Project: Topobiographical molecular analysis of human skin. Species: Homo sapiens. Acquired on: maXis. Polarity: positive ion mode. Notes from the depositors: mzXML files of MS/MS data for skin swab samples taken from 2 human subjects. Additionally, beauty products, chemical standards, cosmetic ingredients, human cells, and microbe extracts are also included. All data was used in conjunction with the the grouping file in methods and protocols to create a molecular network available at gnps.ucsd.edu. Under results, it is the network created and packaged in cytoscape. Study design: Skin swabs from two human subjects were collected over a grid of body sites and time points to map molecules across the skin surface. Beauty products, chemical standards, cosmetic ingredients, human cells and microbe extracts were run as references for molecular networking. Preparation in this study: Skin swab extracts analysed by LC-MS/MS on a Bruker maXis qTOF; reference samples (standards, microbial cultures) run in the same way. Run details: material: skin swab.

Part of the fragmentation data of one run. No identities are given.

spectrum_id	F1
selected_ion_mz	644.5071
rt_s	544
         m/z    intensità
-------------------------
     644.509          100
     253.070           90
     383.206           39
     640.941           34
     271.080           32
     181.045           30
     283.261           29
     641.457           27
     163.077           26
     243.174           25
     309.272           23
     254.070           20
     496.334           19
     589.476           17
     208.067           16
     508.405           15
     235.054           14
     111.040           14
     137.056           14
     255.181           14
     641.954           14
     161.059           13
     391.251           13
     272.081           13
     467.375           13
     642.468           13
     231.188           12
     495.326           12
//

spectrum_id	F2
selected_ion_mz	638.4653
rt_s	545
         m/z    intensità
-------------------------
     638.468          100
     635.484           98
     635.990           86
     636.485           40
     627.476           18
     626.975           12
     173.152           12
     629.949           10
     628.476            9
     115.112            8
     627.973            8
     629.454            7
     117.091            7
     181.049            6
     298.740            6
     231.193            6
     327.754            5
     625.466            5
     253.072            5
     241.191            4
     495.329            4
     635.910            4
     411.366            4
     330.235            4
     388.280            4
     628.987            4
     153.091            3
     289.235            3
//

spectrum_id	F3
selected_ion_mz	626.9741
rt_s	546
         m/z    intensità
-------------------------
     623.440          100
     626.974           66
     624.439           34
     173.151           29
     233.168           27
     341.272           20
     613.467           16
     231.193           16
     269.716           16
     423.371           14
     243.174           14
     115.112           13
     299.238           11
     625.462           11
     272.189           11
     301.724           11
     411.361           11
     625.142           11
     129.051           10
     201.105           10
     619.091            9
     175.128            9
     624.544            9
     429.280            9
     624.805            9
     383.204            8
     298.741            8
     309.280            8
//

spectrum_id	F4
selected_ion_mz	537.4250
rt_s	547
         m/z    intensità
-------------------------
     537.425          100
     243.097           43
     383.252           40
     397.270           37
     145.120           17
     239.158            9
      98.983            7
     535.389            7
     221.152            7
     181.120            6
     244.101            6
     385.255            6
     365.129            5
     227.125            5
     398.274            5
     384.258            5
     521.409            4
     137.090            4
     229.215            4
     107.085            4
     141.065            4
     179.102            4
     185.158            4
     199.162            4
     119.083            4
     203.139            4
     135.118            4
     167.134            4
//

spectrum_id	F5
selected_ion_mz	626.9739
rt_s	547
         m/z    intensità
-------------------------
     623.438          100
     626.974           64
     624.440           53
     173.151           47
     341.268           30
     625.445           23
     411.361           22
     625.138           19
     613.474           18
     233.167           18
     624.568           17
     231.195           16
     624.792           16
     298.734           15
     117.090           14
     289.235           14
     241.206           13
     115.110           13
     405.316           13
     269.717           12
     129.053           12
     214.156           12
     301.215           12
     175.131           11
     356.780           11
     345.202           11
     327.760           10
     174.154           10
//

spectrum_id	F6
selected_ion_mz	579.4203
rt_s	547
         m/z    intensità
-------------------------
     579.418          100
     577.358           42
     537.426           30
     577.541           14
     233.172           13
     177.092           12
     213.124            9
     577.604            9
     151.106            8
     213.104            8
     214.159            8
     383.254            8
     299.269            8
     167.101            7
     195.089            7
     377.208            7
     167.072            7
     197.228            7
     201.114            7
     222.128            7
     227.191            7
     341.334            7
     538.430            7
     561.472            7
     564.552            7
     197.113            7
     237.145            7
     259.195            7
//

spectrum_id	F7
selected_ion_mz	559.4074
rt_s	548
         m/z    intensità
-------------------------
     559.408          100
     265.079           13
     540.432           12
     227.128           11
     539.427           10
     177.084            9
     199.124            9
     185.112            8
     557.412            8
     522.424            7
     339.320            7
     209.119            7
     340.323            7
     141.108            6
     213.162            6
     502.032            6
     543.374            6
     125.062            5
     273.165            5
     121.064            5
     149.095            5
     178.091            5
     225.104            5
     232.132            5
     491.335            5
     544.499            5
     136.034            5
     354.785            5
//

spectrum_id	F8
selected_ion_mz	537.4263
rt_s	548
         m/z    intensità
-------------------------
     537.427          100
     383.253           50
     397.269           46
     243.097           42
     177.091           22
     145.121           21
     221.151           19
     535.434           17
     239.161           14
     398.262           14
     203.144           12
     244.097           11
     384.254            9
     105.030            9
     209.115            8
     188.100            8
     272.170            7
     404.222            7
      98.983            7
     155.104            7
     247.153            7
     311.161            7
     493.322            7
     535.483            7
     101.090            6
     129.988            6
     178.093            6
     524.427            6
//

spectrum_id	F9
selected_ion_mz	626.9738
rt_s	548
         m/z    intensità
-------------------------
     341.268          100
     626.975           86
     173.152           65
     613.464           51
     623.439           32
     625.457           31
     411.358           27
     330.238           24
     269.723           24
     624.446           24
     624.524           23
     624.788           23
     115.109           21
     233.173           20
     175.131           19
     174.153           18
     614.478           17
     298.732           16
     272.696           15
     253.072           15
     359.957           15
     231.198           15
     271.082           15
     405.329           15
     181.040           14
     357.280           14
     241.202           14
     214.150           13
//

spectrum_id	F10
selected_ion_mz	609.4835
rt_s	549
         m/z    intensità
-------------------------
     350.195          100
     276.121           70
     294.134           60
     141.113           36
     204.138           34
     607.432           30
     295.138           27
     121.067           26
     175.109           20
     177.126           19
     202.118           19
     135.079           19
     606.453           19
     147.116           17
     351.198           16
     142.116           16
     177.086           15
     406.253           15
     462.311           15
     174.130           14
     277.127           14
     487.328           14
     577.446           14
     112.090           13
     297.096           13
     609.480           13
      97.874           12
     267.160           12
//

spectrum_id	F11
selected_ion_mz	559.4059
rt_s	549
         m/z    intensità
-------------------------
     559.407          100
     265.081           25
     522.414           19
     185.113           16
     209.119           15
     521.417           14
     539.423           12
      91.059           10
     405.234            9
     557.462            8
     192.118            8
     263.270            7
     166.090            7
     221.116            7
     131.092            7
     201.131            7
     233.160            7
     371.289            7
     241.216            6
     304.201            6
     523.434            6
     130.056            6
     165.130            6
     186.118            6
     211.019            6
     557.419            6
     135.076            6
     255.222            6
//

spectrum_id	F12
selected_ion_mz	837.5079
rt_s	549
         m/z    intensità
-------------------------
     837.512          100
     365.135           90
     366.137           57
     835.548           27
     834.698           24
     833.504           18
     311.294           13
     835.492           13
     834.517           12
     383.163           11
     337.104           10
     175.130           10
     367.149           10
     835.705           10
     725.510           10
     357.772            9
     219.101            8
     360.247            8
     279.229            8
     295.142            8
     547.372            8
     264.174            8
     809.045            8
     834.139            8
     189.110            7
     242.189            7
     531.405            7
     606.369            7
//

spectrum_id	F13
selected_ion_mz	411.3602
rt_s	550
         m/z    intensità
-------------------------
     411.360          100
     177.088           46
     201.111           13
     273.167           13
     150.057           11
     153.045           10
     311.210           10
     326.011           10
     241.188           10
     297.233           10
     249.248            9
     159.112            9
     395.379            8
      95.085            8
     173.127            8
     365.284            8
     116.065            8
     117.070            8
     123.041            8
     136.118            8
     177.160            8
     195.098            8
     395.195            8
     115.055            7
     134.084            7
     135.078            7
     296.219            7
     314.280            7
//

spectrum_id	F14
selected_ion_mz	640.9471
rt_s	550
         m/z    intensità
-------------------------
     637.965          100
     638.465           71
     638.969           43
     640.941           33
     637.450           13
     637.528           12
     638.528           11
     629.458            8
     630.454            5
     629.945            5
     117.089            5
     173.152            4
     185.131            4
     359.259            4
     214.155            3
     174.155            3
     330.241            3
     636.954            3
     243.174            3
     371.233            3
     163.070            3
     115.109            3
     275.156            3
     387.277            3
     175.133            3
     283.261            3
     628.996            3
     487.330            3
//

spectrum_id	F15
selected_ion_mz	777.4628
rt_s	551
         m/z    intensità
-------------------------
     777.466          100
     417.186           28
     399.175           27
     497.147           17
     418.189           16
     105.036           13
     255.226           13
     637.313           13
     377.192           12
     400.179           12
     177.090           11
     365.133           10
     757.486           10
     775.571           10
     352.222           10
     123.043            9
     758.485            9
     178.096            9
     327.110            9
     756.497            9
     379.201            9
     179.108            8
     498.163            8
     175.107            7
     773.585            7
     775.885            7
     133.098            7
     774.546            7
//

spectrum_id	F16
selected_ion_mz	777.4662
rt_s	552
         m/z    intensità
-------------------------
     777.468          100
     417.185           21
     399.178           13
     497.151           12
     177.090           11
     175.011            8
     105.033            8
     378.195            7
     756.502            6
     637.313            6
     775.565            5
     375.110            5
     327.114            5
     498.157            5
     193.019            5
     774.546            5
     418.194            4
     345.135            3
     400.181            3
     111.045            3
     255.228            3
     297.236            3
     227.168            3
     377.194            3
     106.037            3
     231.200            3
     135.113            3
     185.131            3
//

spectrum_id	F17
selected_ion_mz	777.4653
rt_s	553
         m/z    intensità
-------------------------
     777.469          100
     417.189           26
     177.090           16
     105.033           14
     399.178           13
     497.152           12
     175.011            8
     377.191            7
     418.192            5
     201.108            5
     183.102            4
     205.080            4
     378.196            4
     400.174            4
     637.309            4
     106.033            4
     379.195            4
     255.227            4
     756.485            4
     775.573            4
     111.042            3
     616.328            3
     419.194            3
     256.171            3
     197.108            2
     375.117            2
     365.141            2
     224.091            2
//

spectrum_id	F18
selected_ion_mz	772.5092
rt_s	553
         m/z    intensità
-------------------------
     377.195          100
     177.090           48
     755.481           48
     756.490           34
     378.199           32
     105.032           21
     123.042           11
     417.189           11
     178.093           10
     379.197            9
      98.984            9
     153.031            8
     111.041            8
     615.325            7
     399.182            6
     757.490            6
     561.397            6
     497.152            5
     421.228            5
     758.475            5
     201.110            5
     337.104            5
     117.089            4
      91.059            4
     244.177            4
     150.101            4
     616.342            4
     637.296            4
//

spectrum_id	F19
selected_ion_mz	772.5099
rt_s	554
         m/z    intensità
-------------------------
     377.195          100
     755.485           54
     177.090           46
     378.196           33
     756.492           26
     417.190           20
     111.042           18
     105.032           13
     615.331            9
     337.105            9
     561.392            9
     421.231            9
     757.490            8
     255.155            7
     769.610            7
     379.199            7
     634.452            7
     399.177            6
     770.635            6
     175.013            5
     423.367            5
     769.549            5
     171.041            4
     178.093            4
     311.200            4
     770.577            4
     365.130            4
     425.382            4
//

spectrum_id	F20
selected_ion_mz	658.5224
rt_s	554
         m/z    intensità
-------------------------
     658.527          100
     309.279           30
     411.356           19
     341.264           18
     613.461           17
     656.440           16
     620.487           14
     656.496           14
     111.082           14
     233.185           13
     286.102           13
     401.225           12
     487.319           12
     283.261           12
     307.259           11
     412.353           11
     656.578           11
     643.598           10
     655.500           10
     263.238            9
     173.153            9
     261.148            9
     356.807            9
     649.001            9
     111.043            9
     127.150            9
     227.059            9
     235.168            9
//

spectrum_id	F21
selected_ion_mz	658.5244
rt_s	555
         m/z    intensità
-------------------------
     658.526          100
     309.277           50
     411.363           35
     401.226           26
     233.172           14
     655.497           14
     283.260           12
     297.276           12
     301.159           11
     469.316           10
     613.474           10
     359.280           10
     173.151           10
     307.267           10
     621.467           10
     341.261            9
     308.285            8
     610.474            8
     115.110            8
     159.141            8
     284.810            8
     321.237            8
     337.215            8
     337.283            8
     165.125            7
     237.788            7
     332.987            7
     641.567            7
//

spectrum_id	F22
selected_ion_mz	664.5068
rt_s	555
         m/z    intensità
-------------------------
     664.509          100
     655.990           18
     656.491           11
     662.166           11
     115.110           10
     661.531            9
     173.151            8
     365.137            8
     661.462            7
     117.090            6
     662.506            6
     661.479            6
     662.553            5
     175.130            5
     377.225            5
     427.306            5
     661.570            5
     369.260            5
     656.148            4
     141.087            4
     661.776            4
     394.362            4
     231.197            4
     311.221            4
     408.300            4
     661.684            4
     328.767            4
     407.282            4
//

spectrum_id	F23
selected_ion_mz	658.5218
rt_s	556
         m/z    intensità
-------------------------
     658.522          100
     412.365           38
     309.279           28
     173.152           27
     411.360           24
     231.192           20
     469.316           19
     401.232           18
     311.287           17
     296.260           17
     279.227           16
     341.268           16
     656.477           15
     117.091           14
     347.278           11
     402.242           10
     178.098           10
     655.511           10
     117.068            9
     197.116            9
     407.316            9
     651.474            9
     163.077            9
     339.264            9
     343.171            9
     613.464            9
     656.562            9
     173.095            8
//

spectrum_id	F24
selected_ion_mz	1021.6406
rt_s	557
         m/z    intensità
-------------------------
    1021.640          100
     695.406            9
    1018.697            7
     696.405            7
    1019.739            7
    1017.729            7
    1017.687            6
     895.492            6
     550.332            5
     897.486            5
     749.452            4
     765.569            4
    1014.861            4
     183.210            4
     429.331            4
     750.444            4
    1019.694            4
     129.053            3
     183.105            3
     329.161            3
     677.410            3
     898.530            3
    1016.653            3
     896.502            3
     957.102            3
     201.103            3
     681.348            3
     897.559            3
//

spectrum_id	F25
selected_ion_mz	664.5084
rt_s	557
         m/z    intensità
-------------------------
     664.509          100
     656.499            7
     173.152            6
     115.110            6
     655.998            4
     231.193            4
     656.996            4
     117.090            3
     298.744            2
     658.979            2
     269.717            2
     289.234            2
     661.507            2
     662.507            2
     485.342            2
     662.165            2
     337.107            2
     356.775            2
     661.618            1
     272.198            1
     312.296            1
     349.256            1
     327.757            1
     659.973            1
     101.093            1
     243.166            1
     659.456            1
     255.152            1
//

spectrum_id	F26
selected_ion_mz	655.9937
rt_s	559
         m/z    intensità
-------------------------
     655.996          100
     309.279           61
     401.224           61
     173.152           56
     141.111           43
     115.110           36
     310.277           35
     653.511           34
     652.521           33
     298.736           27
     652.432           26
     231.193           24
     308.264           23
     269.719           22
     402.236           21
     338.108           19
     327.761           18
     301.220           17
     411.350           17
     307.260           17
     233.174           16
     429.281           16
     328.257           14
     337.100           14
     405.323           14
     101.097           13
     283.257           13
     653.419           13
//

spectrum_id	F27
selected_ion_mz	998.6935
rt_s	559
         m/z    intensità
-------------------------
     998.698          100
     336.228           32
     685.462           31
     335.223           29
     686.468           26
     375.245           18
     389.305           15
     687.472           15
     255.175           14
     865.619           14
     119.084           13
     352.251           13
     994.743           13
     305.072           12
     352.964           11
     433.246           11
     997.193           11
     243.206           11
     176.148           10
     376.255           10
     431.728           10
     547.395           10
     715.471           10
     757.478           10
     994.583           10
     995.747           10
     105.068           10
     544.306           10
//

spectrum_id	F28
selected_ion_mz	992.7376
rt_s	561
         m/z    intensità
-------------------------
     992.739          100
     685.462           38
     335.217           21
     277.213           18
     278.211           16
     296.230           16
     295.225           15
      95.085           13
     151.114           12
     113.093           12
     645.476           10
     686.471           10
     375.254           10
     121.100            9
     663.483            9
      93.067            8
     145.106            7
     507.388            7
     646.477            7
     105.069            7
     107.083            7
     147.117            7
     166.133            7
     193.129            7
     631.472            7
      97.100            6
     109.098            6
     149.134            6
//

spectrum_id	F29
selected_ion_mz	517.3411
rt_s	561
         m/z    intensità
-------------------------
     377.187          100
     251.046           42
     177.091           40
     515.349           36
     123.042           15
     105.033           13
     378.182           11
     175.113           10
     178.094           10
     118.064            9
     153.068            9
     106.035            8
     167.016            8
     203.144            8
     233.039            8
     161.136            8
     315.176            8
     369.162            8
     135.125            7
     152.061            7
     154.167            7
     252.046            7
     365.138            7
     515.269            7
     121.097            7
     216.028            7
     420.708            7
     323.295            6
//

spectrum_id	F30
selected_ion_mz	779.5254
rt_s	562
         m/z    intensità
-------------------------
     779.529          100
     777.479           16
     339.325            8
     777.537            6
     105.032            6
     340.330            6
     776.589            6
     441.207            5
     177.089            5
     375.115            4
     399.182            4
     776.681            4
     255.233            4
     643.443            4
      95.083            4
     232.191            4
     306.202            4
     685.763            4
     371.914            3
     680.455            3
     151.109            3
     249.161            3
     741.519            3
     775.556            3
     105.073            3
     175.137            3
     227.194            3
     233.152            3
//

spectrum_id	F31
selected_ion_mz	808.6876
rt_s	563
         m/z    intensità
-------------------------
     808.687          100
     283.261           89
     365.135           40
     284.263           33
     270.145           13
     173.156           12
     233.171           12
     269.718           11
     107.081           11
     215.123           10
     341.266           10
     111.042           10
     366.141            9
     281.247            8
     803.598            8
     541.373            8
     101.059            7
     203.163            7
     347.277            7
     485.339            7
     214.161            7
     543.283            7
     771.606            7
     291.221            7
     469.331            7
     555.444            7
     153.077            6
     589.466            6
//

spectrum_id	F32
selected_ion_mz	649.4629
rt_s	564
         m/z    intensità
-------------------------
     649.465          100
     337.102           92
     338.105           12
     173.152            9
     355.283            9
     647.475            9
     214.147            8
     243.174            7
     255.232            7
     183.096            6
     647.442            5
     342.268            5
     646.474            5
     646.549            5
     268.167            5
     313.275            5
     309.272            4
     291.221            4
     315.269            4
     133.087            4
     269.715            4
     299.754            4
     333.169            4
     378.225            4
     360.262            4
     361.240            4
     153.090            4
     233.172            4
//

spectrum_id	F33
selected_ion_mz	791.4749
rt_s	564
         m/z    intensità
-------------------------
     791.481          100
     365.134           32
     337.102           30
     309.276           28
     311.284           18
     399.177           18
     417.188           16
     310.290           15
     297.281           12
     497.163           12
     789.600           12
      97.098           10
     451.337           10
     173.154           10
     215.176           10
     254.283           10
     373.103           10
     513.280           10
     788.557           10
     157.115           10
     163.105           10
     376.119           10
     105.033            9
     205.078            9
     261.184            9
     395.373            9
     111.118            9
     161.131            9
//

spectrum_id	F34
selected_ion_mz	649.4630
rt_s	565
         m/z    intensità
-------------------------
     649.464          100
     337.104           27
     338.106           14
     647.466           12
     299.734            8
     361.239            6
     524.307            6
     646.500            6
     298.736            5
     183.097            5
     154.095            5
     538.884            5
     307.159            5
     111.045            5
     217.125            5
     210.099            5
     212.176            5
     235.101            5
     240.744            5
     378.229            5
     412.285            5
     199.954            4
     311.291            4
     137.089            4
     146.104            4
     286.137            4
     165.087            4
     270.713            4
//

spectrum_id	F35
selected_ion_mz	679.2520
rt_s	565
         m/z    intensità
-------------------------
     365.133          100
     337.102           55
     366.136           36
     283.260           22
     338.106           14
     676.607           10
     371.289            9
     339.116            9
     367.140            9
     379.243            9
     677.548            7
     677.608            5
     234.133            5
     675.555            5
     107.083            5
     677.498            5
     646.795            5
     647.536            5
     663.430            5
     240.173            4
     365.277            4
     101.062            4
     291.219            4
     322.903            4
     676.531            4
     161.128            4
     241.201            4
     293.134            4
//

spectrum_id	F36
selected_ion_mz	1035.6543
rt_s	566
         m/z    intensità
-------------------------
    1035.657          100
     909.518           10
     563.358            5
    1032.725            5
     709.406            5
     910.521            4
     509.309            4
     763.463            4
    1031.675            4
    1031.730            3
     495.285            3
     695.412            3
     783.378            3
     111.043            2
     292.155            2
    1030.724            2
     711.431            2
     957.743            2
    1033.102            2
    1033.321            2
     201.111            2
     302.075            2
     342.274            2
     637.333            2
     911.542            2
     928.170            2
     383.167            2
     401.218            2
//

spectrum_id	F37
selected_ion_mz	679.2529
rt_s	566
         m/z    intensità
-------------------------
     365.134          100
     337.103           77
     366.137           44
     283.259           16
     675.502           12
     677.561           11
     338.106           11
     677.448            9
     676.524            8
     117.092            8
     233.168            7
     272.199            7
     677.627            6
     677.514            6
     289.238            6
     185.142            5
     215.141            5
     173.153            5
     356.259            5
     676.475            5
     204.014            5
     407.304            5
     495.714            5
     676.602            5
     199.142            4
     315.246            4
     367.143            4
     269.252            4
//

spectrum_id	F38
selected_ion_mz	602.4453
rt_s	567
         m/z    intensità
-------------------------
     602.450          100
     317.169           40
     599.432           35
     365.133           34
     565.444           25
     309.271           20
     107.085           18
     177.168           17
     185.126           16
     212.119           16
     337.114           16
     440.330           16
     249.132           15
     261.212           15
     279.188           15
     527.394           15
     156.091           15
     272.203           15
     281.211           15
     327.262           15
     330.738           15
     366.132           15
     370.734           15
     439.376           15
     581.481           15
     145.063           14
     227.194           14
     269.246           14
//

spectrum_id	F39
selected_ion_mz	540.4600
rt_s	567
         m/z    intensità
-------------------------
     211.132          100
     193.121           47
     212.135           21
     504.475           17
      99.043           13
     175.110           12
     522.487           12
     133.098           11
     250.252           11
     151.111           11
     194.120            9
     119.084            8
     175.013            8
     213.138            8
     523.488            8
     101.058            8
     209.119            8
     105.069            7
     176.113            7
     165.127            7
     251.259            7
     113.060            7
     538.425            6
     129.054            6
     315.175            6
     121.099            5
     492.468            5
     221.134            5
//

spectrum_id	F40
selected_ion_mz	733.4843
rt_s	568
         m/z    intensità
-------------------------
     733.485          100
     730.527           24
     189.092           23
     731.537           20
     309.277           15
     561.335           14
     195.100           13
     161.093           12
     207.100           10
     233.077           10
     193.081           10
     297.093           10
     255.232            9
     279.083            8
     475.296            8
     175.131            7
     191.073            7
     221.089            7
     337.123            7
     597.446            7
     364.247            7
     716.536            7
     327.226            7
     548.531            7
     187.079            6
     274.197            6
     289.242            6
     363.250            6
//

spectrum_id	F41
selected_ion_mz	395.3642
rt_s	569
         m/z    intensità
-------------------------
     395.365          100
     159.119           25
     145.097           22
     289.292           15
     302.295           15
     121.103           11
     139.148           11
     171.122           11
     202.170           11
     123.114           10
     128.064            9
     377.318            9
     187.148            9
     231.225            9
     235.243            9
     259.234            9
     328.313            9
     158.103            9
     207.207            9
     252.048            9
     111.072            8
     133.095            8
     191.180            8
     275.259            8
     105.069            8
     107.085            8
     119.084            8
     123.036            8
//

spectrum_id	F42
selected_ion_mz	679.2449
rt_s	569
         m/z    intensità
-------------------------
     365.136          100
     337.104           55
     366.139           21
     677.560           13
     367.141            8
     338.109            7
     379.251            7
     283.259            6
     361.232            6
     223.143            5
     676.529            5
     239.160            5
     339.120            5
     676.603            4
     645.435            4
     675.507            4
     293.243            4
     299.761            4
     334.175            3
     269.715            3
     395.382            3
     662.456            3
     215.176            3
     437.373            3
     453.384            3
     555.383            3
     301.212            3
     307.263            3
//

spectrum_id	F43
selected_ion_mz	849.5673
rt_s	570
         m/z    intensità
-------------------------
     849.568          100
     283.260           13
     509.304           10
     578.372            5
     723.430            5
     847.618            5
     845.607            4
     117.092            4
     295.187            4
     725.447            3
     326.177            3
     846.618            3
     724.435            3
     342.274            3
     709.403            3
     577.372            3
     307.260            3
     847.557            3
     223.104            2
     341.272            2
     510.312            2
     138.136            2
     272.200            2
     597.283            2
     665.439            2
     789.564            2
     149.102            2
     237.112            2
//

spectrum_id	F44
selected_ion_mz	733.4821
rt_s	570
         m/z    intensità
-------------------------
     733.491          100
     731.548           47
     309.275           44
     730.524           29
     117.090           27
     310.284           21
     205.087           18
     231.197           16
     291.220           16
     187.075           15
     561.329           15
     261.073           15
     283.258           14
     541.365           13
     215.070           12
     646.455           12
     255.228           12
     544.381           12
     316.236           11
     233.079           11
     281.101           11
     214.150           11
     279.084           11
     309.217           11
     654.497           11
     209.086           10
     148.084           10
     351.215           10
//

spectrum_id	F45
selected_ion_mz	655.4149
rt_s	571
         m/z    intensità
-------------------------
     655.417          100
     309.277           36
     337.100           14
     338.104           10
     177.092            8
     363.255            8
     365.139            7
     105.071            6
     195.095            6
     178.089            5
     327.280            5
     313.164            4
     105.033            4
     135.113            4
     313.294            4
     113.097            4
     201.168            4
     369.258            4
     401.217            4
     649.154            4
      97.099            3
     226.964            3
     107.085            3
     121.108            3
     147.112            3
     271.259            3
     395.354            3
     115.110            3
//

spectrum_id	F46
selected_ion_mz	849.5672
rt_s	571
         m/z    intensità
-------------------------
     849.569          100
     283.262           13
     723.437            9
     509.305            7
     341.263            5
     342.272            5
     577.366            5
     284.260            4
     111.044            4
     233.176            4
     510.327            4
     724.432            4
     101.056            4
     725.466            4
     709.407            3
     828.617            3
     307.256            3
     845.622            3
     847.999            3
     847.562            3
     141.110            3
     464.312            3
     175.126            2
     256.199            2
     260.169            2
     175.152            2
     231.137            2
     235.162            2
//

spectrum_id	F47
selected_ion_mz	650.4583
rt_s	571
         m/z    intensità
-------------------------
     311.292          100
     177.090           97
     337.102           56
     105.034           38
     312.297           32
     650.462           22
     377.191           21
     178.096           13
     378.195           12
     633.438           11
     338.105            9
     295.185            9
     106.036            7
     511.395            7
     512.401            7
     189.124            6
     634.438            6
     123.042            6
     195.120            6
     257.249            6
     648.495            5
     648.442            5
     310.270            5
     313.301            5
     333.249            5
     647.447            5
     145.094            5
     636.767            4
//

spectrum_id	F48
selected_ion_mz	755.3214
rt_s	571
         m/z    intensità
-------------------------
     755.323          100
     365.140           29
     753.607           22
     309.273           18
     173.152           17
     252.052           13
     699.556           13
     735.352           12
     734.364           11
     305.239           10
     752.600           10
     751.477            9
     501.280            9
     112.089            8
     337.115            8
     417.989            8
     125.103            8
     131.083            8
     345.227            8
     503.297            8
     751.608            8
     484.313            8
     539.331            8
     187.114            8
     327.759            8
     411.357            8
     140.134            7
     161.123            7
//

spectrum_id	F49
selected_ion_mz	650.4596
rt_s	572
         m/z    intensità
-------------------------
     177.090          100
     311.293           86
     337.102           37
     377.193           25
     312.295           18
     105.031           17
     178.093           14
     378.195           10
     339.107            7
     647.481            6
     512.401            6
     255.235            6
     633.434            5
     647.441            5
     338.106            4
     313.295            4
     513.405            4
     511.403            4
      97.024            4
     133.104            3
     153.087            3
     109.065            3
     173.153            3
     239.147            3
     303.228            3
     107.085            3
     648.576            3
     123.114            3
//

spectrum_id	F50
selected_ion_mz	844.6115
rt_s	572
         m/z    intensità
-------------------------
     844.608          100
     341.267           54
     555.387           31
     215.128           30
     129.054           27
     828.600           25
     577.379           23
     827.583           23
     111.042           22
     723.423           20
     509.300           20
     701.442           15
     101.059           15
     840.668           15
     147.117           13
     510.299           12
     343.275           11
     680.625           10
     342.274            9
     429.244            9
     203.183            9
     683.424            9
     841.637            9
     842.652            9
     541.381            8
     558.264            8
     355.282            8
     469.319            8
//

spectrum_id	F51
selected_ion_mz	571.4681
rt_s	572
         m/z    intensità
-------------------------
     411.361          100
     412.362           45
     107.048           16
     337.101           12
     107.084           11
     111.118            9
     137.133            9
     397.333            9
     121.102            9
     213.125            9
     251.042            9
     551.450            9
     177.086            8
     267.266            8
     516.439            8
     123.118            8
     313.285            8
     536.496            8
     195.145            7
     221.160            7
     269.242            7
     284.264            7
     309.274            7
     310.275            7
     507.402            7
     569.443            7
     239.179            7
     308.209            7
//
